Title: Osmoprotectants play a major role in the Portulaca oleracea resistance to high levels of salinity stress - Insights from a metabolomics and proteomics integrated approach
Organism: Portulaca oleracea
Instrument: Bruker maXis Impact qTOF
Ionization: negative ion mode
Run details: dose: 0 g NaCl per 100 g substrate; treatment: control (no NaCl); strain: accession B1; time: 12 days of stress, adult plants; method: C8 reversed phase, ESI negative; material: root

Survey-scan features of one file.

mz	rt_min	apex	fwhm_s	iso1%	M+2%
175.0	13.03	5.6e2	5	-	-
297.2	13.13	8.4e2	6	-	-
321.1	13.14	5.6e2	2	-	-
312.2	13.16	6.8e2	2	-	-
190.9	13.18	7.5e2	7	-	-
175.0	13.20	5.7e2	3	-	-
99.9	13.24	6.0e2	4	-	-
321.1	13.26	3.6e4	5	15	3
277.1	13.26	5.7e3	5	18	-
389.1	13.26	2.0e3	5	-	-
233.2	13.26	5.0e2	3	-	-
421.1	13.26	1.1e3	3	-	-
117.9	13.29	7.5e2	16	-	-
312.2	13.34	7.0e2	5	-	-
99.9	13.35	8.0e2	13	-	-
325.2	13.37	2.3e3	78	-	-
297.2	13.48	5.5e2	2	-	-
309.2	13.53	1.1e3	14	-	-
190.9	13.55	8.2e2	16	-	-
192.9	13.55	5.8e2	3	-	-
297.2	13.60	7.8e2	5	-	-
322.1	13.62	3.9e3	5	-	-
277.1	13.62	1.2e3	6	-	-
249.2	13.62	7.2e2	1	-	-
389.1	13.63	2.1e3	4	-	-
149.0	13.63	8.9e2	3	-	-
321.1	13.64	2.9e4	4	-	-
190.9	13.71	8.3e2	5	-	-
192.9	13.72	6.7e2	2	-	-
379.2	13.75	6.5e2	2	-	-
90.9	13.81	6.0e2	2	-	-
379.2	13.81	1.1e3	23	-	-
297.2	13.86	7.3e2	6	-	-
89.0	13.90	5.9e2	4	-	-
312.2	13.92	3.6e3	33	-	-
297.2	13.92	7.6e2	4	-	-
326.2	13.95	5.4e2	4	-	-
311.2	13.96	2.2e4	28	-	-
313.2	14.06	9.5e2	32	-	-
216.9	14.07	5.5e2	4	-	-
90.9	14.09	7.2e2	17	-	-
192.9	14.11	7.7e2	23	-	-
297.2	14.12	7.2e2	5	-	-
216.9	14.16	6.8e2	5	-	-
411.1	14.18	1.4e3	4	-	-
461.1	14.21	1.3e3	10	-	-
323.1	14.22	3.6e3	6	-	-
411.1	14.22	1.4e3	7	-	-
389.1	14.23	1.4e3	8	-	-
681.2	14.23	6.4e2	3	-	-
321.1	14.23	2.5e5	5	15	-
277.1	14.23	7.0e4	5	12	1
233.2	14.23	7.1e2	2	-	-
421.1	14.24	8.6e3	5	26	21
665.3	14.24	2.6e3	4	37	-
462.1	14.24	8.0e2	7	-	-
121.0	14.25	1.2e3	5	-	-
427.1	14.26	9.1e2	6	-	-
313.2	14.38	9.2e2	27	-	-
216.9	14.38	6.4e2	1	-	-
132.9	14.47	6.1e2	10	-	-
118.9	14.50	6.4e2	3	-	-
216.9	14.50	5.7e2	4	-	-
118.9	14.56	5.7e2	7	-	-
379.2	14.58	1.0e3	23	-	-
353.2	14.63	7.5e2	3	-	-
192.9	14.63	1.2e3	42	-	-
216.9	14.66	7.6e2	2	-	-
359.1	14.68	8.4e2	4	-	-
291.2	14.68	3.3e3	5	26	-
353.2	14.69	6.4e2	5	-	-
146.9	14.75	8.6e2	28	-	-
256.8	14.78	8.2e2	6	-	-
407.2	14.80	7.0e2	9	-	-
90.9	14.82	1.1e3	44	-	-
256.8	14.83	6.9e2	2	-	-
379.2	14.83	6.7e2	2	-	-
339.2	14.89	7.5e3	41	-	-
184.9	14.91	7.4e2	2	-	-
277.1	14.93	2.9e3	8	-	-
326.2	14.98	7.6e2	11	-	-
453.1	14.99	8.5e2	4	-	-
445.1	15.00	1.0e3	7	-	-
305.2	15.02	3.5e4	7	15	2
373.2	15.02	5.0e3	8	26	-
84.0	15.02	6.4e2	3	-	-
84.0	15.06	5.8e2	3	-	-
216.9	15.07	7.6e2	15	-	-
118.9	15.09	8.8e2	52	-	-
256.8	15.13	6.5e2	3	-	-
249.0	15.15	7.1e2	10	-	-
192.9	15.17	6.6e2	4	-	-
256.8	15.18	7.4e2	5	-	-
184.9	15.19	9.4e2	16	-	-
165.0	15.19	6.4e2	5	-	-
299.3	15.24	9.4e2	7	-	-
319.2	15.24	2.5e3	6	26	-
165.0	15.32	6.6e2	5	-	-
116.9	15.35	2.1e4	98	-	-
117.9	15.38	2.4e3	59	-	-
200.9	15.42	6.4e2	5	-	-
114.9	15.43	1.2e3	64	-	-
341.2	15.44	8.5e2	5	-	-
339.2	15.46	8.8e3	97	-	-
212.9	15.48	6.8e2	3	-	-
160.9	15.54	6.0e2	3	-	-
181.0	15.55	9.2e2	13	-	-
434.3	15.55	6.9e2	3	-	-
379.2	15.55	5.4e2	3	-	-
184.9	15.56	7.8e2	19	-	-
212.9	15.61	6.4e2	7	-	-
284.8	15.61	6.2e2	3	-	-
115.9	15.64	4.6e4	65	-	-
312.8	15.64	7.2e2	21	-	-
265.1	15.64	5.4e2	2	-	-
99.9	15.66	9.5e3	59	-	-
200.9	15.66	6.5e2	7	-	-
103.0	15.68	6.4e2	4	-	-
113.9	15.69	2.1e3	60	-	-
144.9	15.70	7.8e3	78	14	-
132.9	15.71	2.5e3	66	-	-
160.9	15.75	6.8e2	5	-	-
379.2	15.76	5.9e2	5	-	-
340.2	15.79	1.9e3	89	-	-
459.3	15.79	8.2e2	3	-	-
434.3	15.79	7.8e2	10	-	-
103.0	15.80	6.6e2	4	-	-
379.2	15.80	7.0e2	5	-	-
409.2	15.81	9.6e2	5	-	-
455.3	15.81	1.0e3	3	-	-
100.9	15.82	2.2e3	9	-	-
212.9	15.84	6.7e2	13	-	-
501.2	15.86	5.6e2	3	-	-
121.0	15.86	7.6e2	12	-	-
341.2	15.86	7.6e2	4	-	-
160.9	15.87	6.9e2	7	-	-
294.2	15.88	6.0e2	3	-	-
305.2	15.89	6.9e2	6	-	-
397.2	15.91	8.2e2	14	-	-
325.2	15.94	6.9e3	46	-	-
341.2	15.95	6.2e2	4	-	-
103.0	15.95	7.4e2	3	-	-
265.1	16.00	6.9e2	10	-	-
361.2	16.04	6.0e2	2	-	-
293.2	16.04	6.5e3	15	-	-
421.2	16.05	2.1e3	18	-	-
341.2	16.05	6.6e2	4	-	-
407.2	16.06	1.4e3	66	-	-
165.0	16.06	1.1e3	91	-	-
294.2	16.07	1.1e3	17	-	-
103.0	16.07	6.8e2	6	-	-
361.2	16.09	6.8e2	3	-	-
379.2	16.10	7.6e2	16	-	-
422.2	16.10	6.5e2	3	-	-
325.2	16.10	7.0e3	7	-	-
84.0	16.12	1.6e3	26	-	-
157.0	16.12	6.0e2	1	-	-
129.0	16.15	5.7e2	3	-	-
434.3	16.17	5.8e2	5	-	-
323.2	16.17	9.7e2	18	-	-
265.1	16.18	7.7e2	8	-	-
103.0	16.19	7.9e2	11	-	-
160.9	16.25	6.6e2	2	-	-
316.9	16.25	5.9e2	11	-	-
265.1	16.29	8.1e2	4	-	-
434.3	16.30	5.8e2	5	-	-
157.0	16.33	7.1e2	10	-	-
367.3	16.34	9.1e2	4	-	-
501.2	16.34	6.2e2	3	-	-
305.2	16.35	6.8e2	6	-	-
103.0	16.37	7.6e2	8	-	-
160.9	16.39	8.4e2	7	-	-
379.2	16.40	9.4e2	29	-	-
89.0	16.41	2.8e3	87	-	-
316.9	16.42	7.1e2	4	-	-
394.2	16.43	7.0e2	4	-	-
265.1	16.46	8.6e2	6	-	-
181.0	16.47	1.2e3	58	-	-
130.0	16.47	5.8e2	5	-	-
265.1	16.51	8.8e2	3	-	-
160.9	16.52	5.9e2	2	-	-
316.9	16.52	7.0e2	2	-	-
121.0	16.54	8.2e2	23	-	-
103.0	16.54	6.2e2	4	-	-
145.9	16.61	6.6e2	2	-	-
394.2	16.65	8.1e2	13	-	-
434.3	16.65	8.2e3	4	-	-
569.2	16.68	1.0e3	8	-	-
100.9	16.69	9.4e2	22	-	-
491.2	16.69	8.5e2	7	-	-
502.3	16.70	2.3e3	9	-	-
434.3	16.72	1.4e4	7	14	-
501.2	16.72	8.4e3	10	-	-
517.2	16.72	1.5e3	11	-	-
506.3	16.72	7.9e2	7	-	-
433.3	16.74	7.2e4	9	-	-
518.2	16.74	7.1e2	7	-	-
569.2	16.76	1.3e3	7	-	-
297.2	16.76	2.0e3	99	-	-
325.2	16.82	3.8e4	28	-	-
103.0	16.84	5.7e2	2	-	-
157.0	16.86	6.6e2	3	-	-
394.2	16.86	1.2e3	17	-	-
393.2	16.90	6.2e3	8	-	-
379.2	16.92	9.7e2	19	-	-
316.9	16.92	4.3e3	7	-	-
529.1	16.93	7.6e2	4	-	-
238.9	16.93	7.5e2	2	-	-
249.0	16.95	7.4e3	9	-	-
384.9	16.95	2.3e3	5	-	-
452.9	16.95	1.1e3	4	-	-
461.2	16.95	9.4e2	10	-	-
113.0	16.96	1.8e4	12	-	-
468.9	16.97	1.1e3	7	-	-
181.0	16.98	3.6e3	11	-	-
400.9	16.98	1.7e3	7	-	-
484.9	16.99	9.6e2	5	-	-
264.9	17.01	4.1e3	6	-	-
432.9	17.01	9.9e2	4	-	-
332.9	17.02	3.2e3	7	-	-
196.9	17.02	1.4e3	7	-	-
348.9	17.02	2.3e3	5	-	-
416.9	17.02	1.7e3	6	-	-
500.8	17.03	9.3e2	4	-	-
312.2	17.03	6.4e2	2	-	-
129.0	17.03	3.2e3	6	-	-
364.9	17.03	1.0e3	5	-	-
280.9	17.04	1.8e3	5	-	-
103.0	17.05	1.2e3	8	-	-
434.3	17.05	5.8e2	3	-	-
157.0	17.06	7.7e2	10	-	-
84.0	17.06	8.6e2	7	-	-
333.1	17.07	1.5e3	3	-	-
409.1	17.08	1.3e3	8	-	-
311.2	17.08	7.0e3	3	16	-
130.0	17.08	1.8e3	13	-	-
325.2	17.09	4.2e4	3	16	4
339.2	17.09	5.3e3	3	-	-
297.1	17.09	3.5e3	3	22	-
321.1	17.09	2.5e3	4	-	-
277.1	17.09	1.0e3	3	-	-
265.1	17.09	1.3e4	2	12	-
134.9	17.10	1.2e3	6	-	-
90.9	17.11	2.3e3	3	-	-
194.9	17.11	1.7e3	2	-	-
330.8	17.11	1.6e3	1	-	-
182.9	17.11	1.5e3	3	-	-
322.0	17.11	5.9e2	3	-	-
340.9	17.11	6.9e3	2	-	-
342.9	17.11	5.4e3	2	-	-
192.9	17.11	5.2e3	2	-	-
344.9	17.11	2.2e3	2	-	-
175.0	17.11	1.5e3	3	-	-
146.9	17.11	1.4e3	3	-	-
322.9	17.11	1.2e3	2	-	-
490.8	17.11	1.1e3	1	-	-
338.9	17.12	1.8e3	3	-	-
235.9	17.12	8.0e2	1	-	-
297.2	17.17	9.2e2	7	-	-
170.9	17.19	1.2e3	6	-	-
172.9	17.19	7.6e2	4	-	-
326.8	17.21	1.2e3	9	-	-
136.9	17.21	7.0e2	3	-	-
207.9	17.23	1.1e3	8	-	-
336.9	17.24	2.5e3	8	-	-
453.8	17.26	6.7e2	3	-	-
317.9	17.26	7.7e2	2	-	-
190.9	17.27	5.7e3	11	-	-
146.9	17.27	3.0e3	11	-	-
498.8	17.27	8.5e2	5	-	-
102.9	17.27	1.4e3	10	-	-
469.8	17.27	6.4e2	2	-	-
171.9	17.28	1.3e3	6	-	-
123.9	17.29	5.2e2	2	-	-
170.9	17.30	1.2e3	4	-	-
160.8	17.31	1.7e3	2	-	-
195.8	17.31	9.8e2	1	-	-
162.8	17.31	2.3e3	2	-	-
197.8	17.31	1.3e3	2	-	-
157.9	17.31	1.1e3	3	-	-
205.8	17.32	9.9e2	2	-	-
161.8	17.32	8.8e2	2	-	-
215.9	17.32	8.3e2	3	-	-
172.9	17.32	7.2e2	2	-	-
127.9	17.32	7.0e2	2	-	-
103.9	17.34	1.2e3	19	-	-
116.9	17.37	6.3e3	6	12	-
99.9	17.37	8.4e2	5	-	-
115.9	17.38	2.0e3	4	-	-
144.9	17.38	1.9e3	4	-	-
225.9	17.39	8.9e2	7	-	-
352.9	17.42	2.0e3	27	-	-
171.9	17.43	9.1e2	18	-	-
469.8	17.44	1.2e3	21	-	-
263.9	17.45	5.8e2	3	-	-
453.8	17.46	8.7e2	13	-	-
262.9	17.47	8.6e2	20	-	-
317.9	17.48	7.8e2	10	-	-
87.9	17.48	5.8e2	3	-	-
326.8	17.48	1.2e3	18	-	-
500.8	17.49	5.2e2	3	-	-
307.9	17.50	2.0e3	24	-	-
498.8	17.50	1.7e3	17	-	-
336.9	17.51	2.9e3	21	-	-
190.9	17.52	5.1e3	27	-	-
225.9	17.53	5.6e2	4	-	-
207.0	17.54	8.4e2	14	-	-
235.9	17.57	2.3e3	44	-	-
262.9	17.75	6.1e2	4	-	-
102.9	17.83	6.1e2	2	-	-
113.0	17.84	7.3e2	4	-	-
207.0	17.96	7.8e2	11	-	-
207.0	18.14	7.0e2	5	-	-
180.9	18.14	6.4e2	3	-	-
207.0	18.22	7.8e2	1	-	-
146.9	18.45	8.0e2	14	-	-
146.9	18.71	6.3e2	3	-	-
235.9	19.10	8.2e2	11	-	-
235.9	19.45	6.3e2	5	-	-
235.9	19.53	5.2e2	4	-	-
235.9	19.93	6.0e2	3	-	-
